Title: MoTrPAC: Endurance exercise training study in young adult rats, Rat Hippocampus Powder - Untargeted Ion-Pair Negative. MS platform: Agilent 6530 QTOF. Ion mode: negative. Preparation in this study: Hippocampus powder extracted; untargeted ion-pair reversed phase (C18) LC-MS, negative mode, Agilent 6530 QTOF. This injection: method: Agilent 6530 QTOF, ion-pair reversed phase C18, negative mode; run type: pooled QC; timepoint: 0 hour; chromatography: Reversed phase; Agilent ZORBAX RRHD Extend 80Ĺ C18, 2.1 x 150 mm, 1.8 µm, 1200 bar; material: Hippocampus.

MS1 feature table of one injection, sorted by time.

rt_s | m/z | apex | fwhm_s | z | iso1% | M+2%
626 | 70.162 | 1.2e3 | 8 | - | - | -
626 | 97.451 | 1.2e3 | 6 | - | - | -
626 | 1160.199 | 9.3e2 | 9 | - | - | -
627 | 464.097 | 1.8e3 | 9 | - | - | -
627 | 619.079 | 1.0e3 | 5 | - | - | -
628 | 1136.191 | 3.1e3 | 4 | - | - | -
628 | 1013.177 | 2.5e3 | 5 | 1 | 49 | -
629 | 403.009 | 3.8e3 | 11 | - | - | -
629 | 587.097 | 1.9e3 | 7 | - | - | -
629 | 237.008 | 1.1e3 | 4 | - | - | -
630 | 1150.181 | 2.1e3 | 6 | 1 | 47 | 33
630 | 671.202 | 1.1e3 | 4 | - | - | -
630 | 889.106 | 1.0e3 | 6 | 1 | 52 | -
631 | 709.091 | 3.8e3 | 9 | 1 | 36 | -
631 | 695.281 | 3.0e3 | 7 | 1 | 41 | -
631 | 1172.161 | 2.4e3 | 7 | 1 | 55 | 31
631 | 626.144 | 2.1e3 | 17 | - | - | -
631 | 627.148 | 1.9e3 | 15 | - | - | -
631 | 561.993 | 1.4e3 | 5 | - | - | -
631 | 617.118 | 1.1e3 | 7 | - | - | -
631 | 984.995 | 1.0e3 | 35 | - | - | -
631 | 653.233 | 9.5e2 | 6 | - | - | -
631 | 802.063 | 9.4e2 | 7 | - | - | -
632 | 427.138 | 4.0e3 | 6 | - | - | -
632 | 830.189 | 3.0e3 | 6 | 1 | 67 | -
632 | 595.139 | 2.9e3 | 6 | 1 | 37 | -
632 | 611.141 | 1.8e3 | 17 | - | - | -
632 | 876.111 | 1.8e3 | 8 | 1 | 37 | -
632 | 874.150 | 1.6e3 | 7 | - | - | -
632 | 506.027 | 1.6e3 | 6 | - | - | -
632 | 731.073 | 1.5e3 | 7 | 1 | 39 | -
632 | 1007.041 | 1.3e3 | 7 | - | - | -
632 | 721.295 | 1.1e3 | 6 | - | - | -
632 | 911.084 | 1.0e3 | 8 | - | - | -
632 | 692.194 | 1.0e3 | 4 | - | - | -
632 | 1067.086 | 8.8e2 | 6 | - | - | -
633 | 991.083 | 4.1e3 | 6 | 1 | 34 | -
633 | 713.259 | 3.9e3 | 5 | 1 | 47 | 20
633 | 569.026 | 2.8e3 | 6 | - | - | -
633 | 782.059 | 2.8e3 | 6 | 1 | 36 | 27
633 | 1194.144 | 2.2e3 | 6 | 1 | 56 | -
633 | 509.139 | 1.7e3 | 7 | 1 | 39 | -
633 | 528.054 | 1.4e3 | 7 | - | - | -
633 | 804.039 | 1.4e3 | 7 | - | - | -
633 | 937.151 | 1.2e3 | 5 | - | - | -
634 | 430.113 | 2.8e3 | 7 | 1 | 37 | -
634 | 795.259 | 1.8e3 | 5 | - | - | -
634 | 1013.060 | 1.5e3 | 9 | - | - | -
634 | 673.096 | 1.3e3 | 6 | - | - | -
634 | 898.089 | 1.1e3 | 9 | - | - | -
634 | 654.003 | 1.1e3 | 9 | - | - | -
634 | 798.235 | 1.1e3 | 4 | - | - | -
634 | 826.021 | 9.2e2 | 7 | - | - | -
635 | 445.059 | 1.9e3 | 10 | - | - | -
635 | 632.094 | 1.2e3 | 7 | - | - | -
635 | 410.143 | 9.8e2 | 5 | - | - | -
635 | 676.100 | 9.8e2 | 7 | - | - | -
636 | 1086.062 | 1.6e3 | 4 | - | - | -
636 | 903.113 | 1.1e3 | 9 | - | - | -
637 | 218.030 | 2.9e3 | 6 | - | - | -
637 | 1041.041 | 9.1e2 | 23 | - | - | -
637 | 685.989 | 8.8e2 | 7 | - | - | -
638 | 622.991 | 2.7e3 | 6 | - | - | -
638 | 686.038 | 1.8e3 | 7 | - | - | -
638 | 909.099 | 1.2e3 | 9 | - | - | -
638 | 862.108 | 1.2e3 | 8 | - | - | -
638 | 842.028 | 1.0e3 | 4 | - | - | -
639 | 887.115 | 2.5e3 | 8 | 1 | 44 | -
639 | 707.969 | 1.1e3 | 5 | - | - | -
639 | 645.011 | 1.1e3 | 8 | - | - | -
639 | 708.019 | 1.0e3 | 7 | - | - | -
640 | 558.064 | 3.4e3 | 6 | - | - | -
640 | 686.140 | 1.1e3 | 7 | - | - | -
641 | 146.966 | 4.2e3 | 10 | - | - | -
641 | 533.174 | 2.2e3 | 6 | - | - | -
642 | 544.049 | 2.2e3 | 7 | - | - | -
642 | 1035.170 | 2.2e3 | 6 | 1 | 60 | 36
642 | 891.106 | 1.6e3 | 7 | 1 | 32 | -
642 | 1057.156 | 1.0e3 | 6 | - | - | -
643 | 828.112 | 2.3e3 | 5 | - | - | -
643 | 498.070 | 2.0e3 | 6 | 1 | 39 | -
643 | 497.066 | 1.9e3 | 7 | - | - | -
644 | 627.121 | 1.1e3 | 9 | - | - | -
644 | 869.128 | 1.1e3 | 9 | - | - | -
645 | 621.037 | 1.8e3 | 13 | 1 | 28 | -
645 | 630.086 | 1.7e3 | 7 | - | - | -
645 | 660.014 | 1.7e3 | 8 | - | - | -
645 | 745.032 | 1.3e3 | 8 | - | - | -
645 | 514.038 | 1.3e3 | 7 | - | - | -
645 | 732.104 | 1.1e3 | 9 | - | - | -
647 | 1127.200 | 1.1e3 | 5 | 1 | 69 | -
647 | 482.962 | 9.6e2 | 13 | - | - | -
647 | 669.100 | 8.8e2 | 6 | - | - | -
648 | 419.988 | 1.8e3 | 7 | - | - | -
648 | 369.008 | 1.1e3 | 4 | - | - | -
648 | 744.088 | 9.9e2 | 9 | - | - | -
648 | 1072.110 | 9.2e2 | 5 | - | - | -
648 | 110.025 | 9.1e2 | 6 | - | - | -
649 | 1006.164 | 3.3e3 | 5 | 1 | 55 | -
649 | 1028.146 | 2.8e3 | 5 | 1 | 44 | -
649 | 707.077 | 2.5e3 | 6 | 1 | 45 | -
649 | 1050.128 | 1.7e3 | 5 | 1 | 36 | -
649 | 641.130 | 1.5e3 | 4 | - | - | -
649 | 342.044 | 1.4e3 | 7 | - | - | -
649 | 667.127 | 1.3e3 | 4 | - | - | -
649 | 1170.108 | 1.2e3 | 5 | - | - | -
649 | 711.191 | 8.7e2 | 11 | - | - | -
650 | 1192.088 | 3.5e3 | 5 | 1 | 43 | 22
650 | 432.126 | 1.6e3 | 6 | - | - | -
651 | 893.003 | 2.4e3 | 8 | 1 | 30 | -
651 | 827.056 | 1.9e3 | 7 | - | - | -
651 | 240.052 | 1.5e3 | 6 | - | - | -
651 | 914.986 | 1.2e3 | 10 | - | - | -
651 | 957.970 | 9.0e2 | 42 | - | - | -
652 | 865.016 | 1.1e3 | 6 | - | - | -
653 | 1028.003 | 1.8e3 | 7 | - | - | -
653 | 587.979 | 1.3e3 | 7 | - | - | -
653 | 1049.985 | 1.2e3 | 8 | - | - | -
653 | 590.925 | 9.4e2 | 8 | - | - | -
654 | 603.958 | 2.9e3 | 5 | - | - | -
654 | 1050.937 | 2.7e3 | 5 | 1 | 35 | -
654 | 1065.897 | 2.4e3 | 6 | 1 | 59 | -
654 | 1068.905 | 1.9e3 | 5 | - | - | -
654 | 739.202 | 1.6e3 | 10 | - | - | -
654 | 634.930 | 1.4e3 | 17 | - | - | -
654 | 812.207 | 1.2e3 | 16 | - | - | -
654 | 1094.901 | 1.0e3 | 5 | - | - | -
654 | 542.987 | 9.2e2 | 10 | - | - | -
655 | 1078.930 | 3.7e3 | 6 | 1 | 32 | 17
655 | 521.007 | 2.9e3 | 7 | - | - | -
655 | 612.948 | 2.8e3 | 11 | - | - | -
655 | 1100.912 | 1.4e3 | 8 | 1 | 53 | -
655 | 558.900 | 1.3e3 | 8 | - | - | -
655 | 625.941 | 1.0e3 | 8 | - | - | -
656 | 734.152 | 2.9e3 | 8 | 1 | 44 | 24
656 | 549.953 | 2.3e3 | 8 | 1 | 25 | -
656 | 771.948 | 2.0e3 | 6 | - | - | -
656 | 793.929 | 2.0e3 | 6 | - | - | -
656 | 264.952 | 1.7e3 | 6 | - | - | -
656 | 1159.039 | 1.6e3 | 6 | 1 | 35 | -
656 | 719.907 | 9.5e2 | 15 | - | - | -
657 | 733.148 | 3.4e3 | 9 | - | - | -
657 | 674.028 | 2.9e3 | 8 | 1 | 26 | -
657 | 768.183 | 2.7e3 | 8 | 1 | 47 | -
657 | 1152.205 | 1.9e3 | 7 | 1 | 51 | -
657 | 790.168 | 1.6e3 | 10 | - | - | -
657 | 1181.026 | 1.5e3 | 6 | - | - | -
657 | 837.894 | 9.8e2 | 5 | - | - | -
657 | 815.915 | 9.0e2 | 6 | - | - | -
658 | 749.927 | 1.3e3 | 6 | 1 | 66 | -
658 | 885.114 | 1.3e3 | 7 | - | - | -
658 | 886.115 | 1.1e3 | 7 | - | - | -
658 | 755.130 | 1.0e3 | 7 | 1 | 72 | -
660 | 804.096 | 1.2e3 | 9 | - | - | -
661 | 662.217 | 1.3e3 | 8 | 1 | 58 | -
661 | 942.133 | 9.3e2 | 7 | 1 | 55 | -
662 | 611.145 | 1.1e3 | 37 | - | - | -
666 | 449.106 | 1.2e3 | 9 | - | - | -
667 | 705.110 | 1.1e3 | 7 | - | - | -
667 | 772.123 | 1.0e3 | 6 | - | - | -
668 | 683.130 | 3.9e3 | 6 | 1 | 39 | -
671 | 459.194 | 1.5e3 | 7 | - | - | -
672 | 194.989 | 2.5e3 | 7 | - | - | -
672 | 84.991 | 1.9e3 | 5 | - | - | -
672 | 115.921 | 1.5e3 | 12 | - | - | -
672 | 443.183 | 1.3e3 | 9 | - | - | -
673 | 178.978 | 3.1e3 | 6 | - | - | -
673 | 130.992 | 1.3e3 | 11 | - | - | -
673 | 951.134 | 1.2e3 | 7 | 1 | 96 | -
673 | 395.148 | 9.4e2 | 10 | - | - | -
674 | 1146.068 | 3.1e3 | 11 | 1 | 46 | 22
674 | 241.010 | 1.6e3 | 8 | - | - | -
674 | 1168.050 | 9.9e2 | 13 | 1 | 55 | -
676 | 1097.632 | 1.8e3 | 7 | 2 | 67 | -
676 | 1131.104 | 1.4e3 | 10 | 1 | 49 | -
676 | 100.934 | 1.2e3 | 14 | - | - | -
676 | 377.190 | 1.2e3 | 7 | - | - | -
677 | 1093.659 | 3.8e3 | 6 | 1 | 35 | -
677 | 1118.142 | 1.7e3 | 10 | 1 | 35 | 28
677 | 535.083 | 1.5e3 | 6 | - | - | -
677 | 1072.676 | 1.4e3 | 7 | - | - | -
677 | 259.002 | 1.3e3 | 6 | - | - | -
677 | 1129.091 | 1.1e3 | 10 | - | - | -
677 | 207.011 | 1.0e3 | 9 | - | - | -
677 | 1115.641 | 1.0e3 | 8 | - | - | -
677 | 838.127 | 9.6e2 | 7 | - | - | -
678 | 132.924 | 2.2e3 | 42 | - | - | -
678 | 1104.150 | 2.1e3 | 6 | 2 | 88 | -
678 | 1109.123 | 2.0e3 | 6 | 1 | 43 | 31
678 | 1128.101 | 1.1e3 | 8 | - | - | -
679 | 112.986 | 2.2e3 | 13 | - | - | -
679 | 1126.112 | 1.7e3 | 5 | - | - | -
680 | 226.995 | 2.1e3 | 6 | - | - | -
680 | 1153.089 | 1.0e3 | 7 | - | - | -
680 | 1149.083 | 1.0e3 | 9 | 1 | 52 | 56
681 | 966.002 | 9.2e2 | 22 | - | - | -
682 | 873.063 | 1.3e3 | 8 | - | - | -
683 | 895.050 | 1.7e3 | 7 | 1 | 42 | -
683 | 810.071 | 1.4e3 | 7 | - | - | -
688 | 808.118 | 2.4e3 | 6 | - | - | -
691 | 366.265 | 2.9e3 | 9 | - | - | -
692 | 372.214 | 2.2e3 | 9 | - | - | -
692 | 59.015 | 2.0e3 | 17 | - | - | -
692 | 402.296 | 1.6e3 | 11 | - | - | -
693 | 399.323 | 1.9e3 | 10 | 1 | 27 | -
693 | 339.302 | 1.1e3 | 12 | - | - | -
695 | 612.250 | 1.8e3 | 6 | - | - | -
697 | 116.928 | 1.3e3 | 8 | - | - | -
698 | 168.990 | 1.6e3 | 11 | - | - | -
699 | 477.185 | 2.2e3 | 7 | - | - | -
708 | 357.313 | 1.3e3 | 10 | - | - | -
708 | 161.914 | 1.0e3 | 23 | - | - | -
711 | 403.301 | 1.6e3 | 11 | - | - | -
714 | 339.302 | 3.3e3 | 10 | - | - | -
714 | 911.763 | 1.7e3 | 28 | - | - | -
714 | 485.334 | 1.2e3 | 8 | - | - | -
715 | 741.810 | 1.5e3 | 34 | - | - | -
716 | 401.899 | 1.5e3 | 33 | - | - | -
716 | 180.990 | 1.1e3 | 13 | - | - | -
718 | 244.986 | 2.3e3 | 11 | - | - | -
718 | 509.190 | 1.2e3 | 15 | - | - | -
719 | 571.853 | 1.2e3 | 27 | - | - | -
720 | 1100.983 | 9.1e2 | 5 | 2 | 72 | -
723 | 996.742 | 1.5e3 | 29 | - | - | -
725 | 808.597 | 9.8e2 | 39 | - | - | -
728 | 432.272 | 2.5e3 | 8 | - | - | -
728 | 1141.341 | 2.2e3 | 6 | 1 | 85 | 35
728 | 826.787 | 1.7e3 | 24 | - | - | -
728 | 656.832 | 1.5e3 | 25 | - | - | -
728 | 1081.719 | 1.5e3 | 35 | - | - | -
728 | 486.876 | 1.3e3 | 14 | - | - | -
728 | 1166.696 | 1.3e3 | 28 | - | - | -
728 | 1163.325 | 1.3e3 | 6 | 1 | 78 | 33
730 | 593.021 | 1.0e3 | 7 | - | - | -
731 | 469.031 | 2.2e3 | 6 | - | - | -
731 | 551.032 | 1.3e3 | 10 | - | - | -
732 | 387.026 | 1.4e3 | 5 | - | - | -
732 | 554.008 | 1.0e3 | 6 | - | - | -
733 | 59.015 | 3.1e3 | 11 | - | - | -
733 | 669.008 | 1.3e3 | 24 | - | - | -
733 | 115.921 | 1.3e3 | 13 | - | - | -
733 | 671.980 | 1.1e3 | 12 | - | - | -
733 | 547.991 | 1.0e3 | 13 | - | - | -
733 | 389.242 | 9.7e2 | 13 | - | - | -
734 | 545.016 | 2.3e3 | 11 | - | - | -
734 | 587.005 | 1.4e3 | 32 | - | - | -
734 | 665.962 | 1.2e3 | 11 | - | - | -
734 | 709.020 | 9.8e2 | 6 | - | - | -
735 | 629.995 | 1.0e3 | 10 | - | - | -
735 | 218.986 | 1.0e3 | 7 | - | - | -
735 | 632.967 | 9.3e2 | 9 | - | - | -
736 | 505.003 | 1.9e3 | 8 | - | - | -
736 | 430.329 | 1.5e3 | 8 | - | - | -
736 | 621.003 | 1.3e3 | 14 | - | - | -
736 | 703.004 | 1.0e3 | 14 | - | - | -
737 | 463.013 | 2.6e3 | 17 | 1 | 18 | -
737 | 627.020 | 1.6e3 | 13 | - | - | -
737 | 465.988 | 1.4e3 | 17 | - | - | -
737 | 498.986 | 9.4e2 | 7 | - | - | -
738 | 225.927 | 2.3e3 | 8 | - | - | -
738 | 119.036 | 1.7e3 | 13 | - | - | -
738 | 299.006 | 1.3e3 | 8 | - | - | -
738 | 662.991 | 9.8e2 | 7 | - | - | -
738 | 580.987 | 9.5e2 | 14 | - | - | -
738 | 650.818 | 9.0e2 | 5 | - | - | -
739 | 589.979 | 1.3e3 | 18 | - | - | -
739 | 262.974 | 8.9e2 | 9 | - | - | -
741 | 538.998 | 1.2e3 | 13 | - | - | -
741 | 381.009 | 1.0e3 | 14 | - | - | -
741 | 583.963 | 1.0e3 | 9 | - | - | -
741 | 217.004 | 9.2e2 | 15 | - | - | -
743 | 395.882 | 1.0e3 | 7 | - | - | -
747 | 414.261 | 2.0e3 | 9 | 1 | 38 | -
747 | 650.815 | 9.5e2 | 16 | - | - | -
748 | 911.472 | 2.0e3 | 8 | 1 | 62 | -
748 | 933.454 | 9.8e2 | 8 | 1 | 68 | -
748 | 1094.081 | 9.3e2 | 7 | - | - | -
749 | 924.126 | 1.1e3 | 5 | - | - | -
750 | 592.953 | 9.2e2 | 18 | - | - | -
753 | 1075.703 | 9.4e2 | 12 | - | - | -
754 | 463.019 | 9.7e2 | 6 | - | - | -
755 | 879.387 | 1.1e3 | 6 | 2 | 70 | -
755 | 294.982 | 9.6e2 | 9 | - | - | -
757 | 1041.041 | 1.1e3 | 39 | - | - | -
758 | 633.037 | 9.0e2 | 13 | - | - | -
763 | 649.026 | 1.0e3 | 10 | - | - | -
763 | 636.015 | 9.6e2 | 11 | - | - | -
765 | 687.038 | 9.1e2 | 6 | - | - | -
766 | 669.019 | 9.3e2 | 16 | - | - | -
768 | 593.025 | 1.1e3 | 19 | - | - | -
769 | 779.031 | 1.0e3 | 6 | - | - | -
769 | 591.041 | 9.4e2 | 13 | - | - | -
770 | 425.338 | 1.4e3 | 6 | - | - | -
770 | 645.019 | 1.3e3 | 8 | - | - | -
770 | 723.026 | 1.1e3 | 11 | - | - | -
770 | 605.047 | 1.0e3 | 15 | - | - | -
771 | 445.188 | 1.2e3 | 6 | - | - | -
771 | 625.029 | 9.5e2 | 9 | - | - | -
772 | 655.049 | 8.9e2 | 8 | - | - | -
773 | 663.025 | 1.3e3 | 17 | - | - | -
773 | 591.032 | 9.8e2 | 9 | - | - | -
774 | 599.037 | 1.1e3 | 13 | - | - | -
775 | 143.992 | 9.4e2 | 7 | - | - | -
776 | 741.035 | 1.4e3 | 8 | - | - | -
776 | 683.038 | 9.1e2 | 8 | - | - | -
777 | 577.033 | 1.4e3 | 7 | - | - | -
777 | 637.022 | 9.5e2 | 7 | - | - | -
778 | 711.018 | 1.2e3 | 8 | - | - | -
778 | 843.042 | 9.9e2 | 14 | - | - | -
778 | 559.027 | 9.6e2 | 22 | - | - | -
778 | 777.023 | 9.1e2 | 11 | - | - | -
779 | 797.052 | 1.1e3 | 11 | - | - | -
780 | 558.328 | 1.9e3 | 7 | 1 | 43 | -
780 | 555.355 | 1.6e3 | 6 | - | - | -
781 | 579.031 | 1.3e3 | 15 | - | - | -
781 | 755.040 | 1.3e3 | 15 | - | - | -
781 | 511.018 | 1.3e3 | 53 | - | - | -
781 | 751.033 | 1.3e3 | 20 | - | - | -
781 | 711.052 | 1.1e3 | 18 | - | - | -
781 | 940.003 | 1.1e3 | 11 | - | - | -
781 | 887.049 | 9.0e2 | 7 | - | - | -
782 | 717.043 | 1.5e3 | 12 | - | - | -
782 | 655.040 | 1.3e3 | 8 | - | - | -
782 | 603.043 | 9.9e2 | 18 | - | - | -
782 | 589.026 | 9.5e2 | 7 | - | - | -
782 | 985.008 | 9.4e2 | 13 | - | - | -
783 | 643.042 | 1.4e3 | 12 | - | - | -
783 | 753.035 | 1.2e3 | 13 | - | - | -
783 | 713.028 | 1.0e3 | 15 | - | - | -
783 | 641.041 | 1.0e3 | 5 | - | - | -
783 | 617.033 | 1.0e3 | 7 | - | - | -
783 | 637.038 | 1.0e3 | 7 | - | - | -
784 | 609.033 | 1.4e3 | 11 | - | - | -
784 | 703.035 | 1.4e3 | 18 | - | - | -
784 | 777.042 | 1.0e3 | 9 | - | - | -
784 | 725.033 | 1.0e3 | 5 | - | - | -
784 | 619.036 | 8.7e2 | 12 | - | - | -
785 | 627.032 | 1.4e3 | 24 | - | - | -
785 | 773.051 | 1.3e3 | 9 | - | - | -
785 | 583.040 | 1.3e3 | 10 | - | - | -
785 | 669.039 | 1.2e3 | 10 | - | - | -
785 | 695.030 | 1.1e3 | 11 | - | - | -
785 | 629.037 | 1.1e3 | 20 | - | - | -
785 | 565.038 | 9.7e2 | 16 | - | - | -
785 | 569.025 | 9.6e2 | 15 | - | - | -
786 | 843.054 | 1.3e3 | 12 | - | - | -
786 | 551.031 | 1.2e3 | 13 | - | - | -
786 | 605.028 | 1.1e3 | 11 | - | - | -
786 | 847.054 | 9.2e2 | 14 | - | - | -
786 | 225.926 | 8.8e2 | 28 | - | - | -
787 | 593.031 | 1.5e3 | 24 | 1 | 40 | -
787 | 661.042 | 1.4e3 | 12 | - | - | -
787 | 853.042 | 1.3e3 | 11 | - | - | -
787 | 759.047 | 1.3e3 | 8 | 1 | 48 | -
787 | 857.053 | 1.3e3 | 17 | - | - | -
787 | 813.050 | 1.3e3 | 7 | - | - | -
787 | 401.338 | 1.2e3 | 16 | - | - | -
787 | 775.047 | 1.2e3 | 13 | - | - | -
787 | 831.052 | 1.1e3 | 10 | - | - | -
787 | 623.036 | 1.1e3 | 22 | - | - | -
787 | 611.029 | 1.0e3 | 7 | - | - | -
787 | 628.039 | 1.0e3 | 8 | - | - | -
787 | 827.049 | 9.3e2 | 7 | - | - | -
788 | 801.042 | 1.4e3 | 11 | - | - | -
788 | 675.027 | 1.3e3 | 15 | - | - | -
788 | 681.026 | 1.3e3 | 19 | - | - | -
788 | 601.034 | 1.2e3 | 11 | - | - | -
788 | 573.028 | 1.1e3 | 20 | - | - | -
789 | 375.180 | 2.0e3 | 7 | - | - | -
789 | 603.032 | 1.3e3 | 13 | - | - | -
789 | 457.180 | 1.2e3 | 6 | - | - | -
789 | 765.035 | 1.2e3 | 17 | - | - | -
789 | 607.041 | 1.1e3 | 22 | - | - | -
789 | 811.044 | 1.0e3 | 16 | - | - | -
789 | 738.037 | 1.0e3 | 13 | - | - | -
789 | 563.033 | 1.0e3 | 17 | - | - | -
790 | 293.176 | 2.3e3 | 5 | - | - | -
790 | 665.043 | 1.6e3 | 13 | - | - | -
790 | 727.025 | 1.4e3 | 14 | - | - | -
790 | 775.034 | 1.3e3 | 6 | - | - | -
790 | 881.056 | 1.1e3 | 14 | - | - | -
791 | 378.154 | 2.3e3 | 6 | - | - | -
791 | 356.172 | 2.1e3 | 8 | - | - | -
791 | 719.034 | 1.5e3 | 9 | - | - | -
791 | 671.045 | 1.5e3 | 9 | - | - | -
791 | 599.028 | 1.5e3 | 8 | - | - | -
791 | 611.042 | 1.1e3 | 14 | - | - | -
791 | 921.058 | 1.0e3 | 15 | - | - | -
791 | 460.158 | 9.3e2 | 11 | - | - | -
792 | 645.033 | 1.8e3 | 35 | 1 | 41 | -
792 | 863.050 | 1.4e3 | 9 | - | - | -
792 | 651.038 | 1.4e3 | 27 | - | - | -
792 | 702.051 | 1.2e3 | 8 | - | - | -
792 | 706.040 | 1.1e3 | 10 | - | - | -
792 | 595.034 | 1.0e3 | 18 | - | - | -
792 | 877.042 | 9.7e2 | 14 | - | - | -
793 | 785.040 | 1.7e3 | 15 | - | - | -
793 | 677.035 | 1.7e3 | 5 | - | - | -
793 | 1041.041 | 1.5e3 | 14 | - | - | -
793 | 639.034 | 1.4e3 | 12 | - | - | -
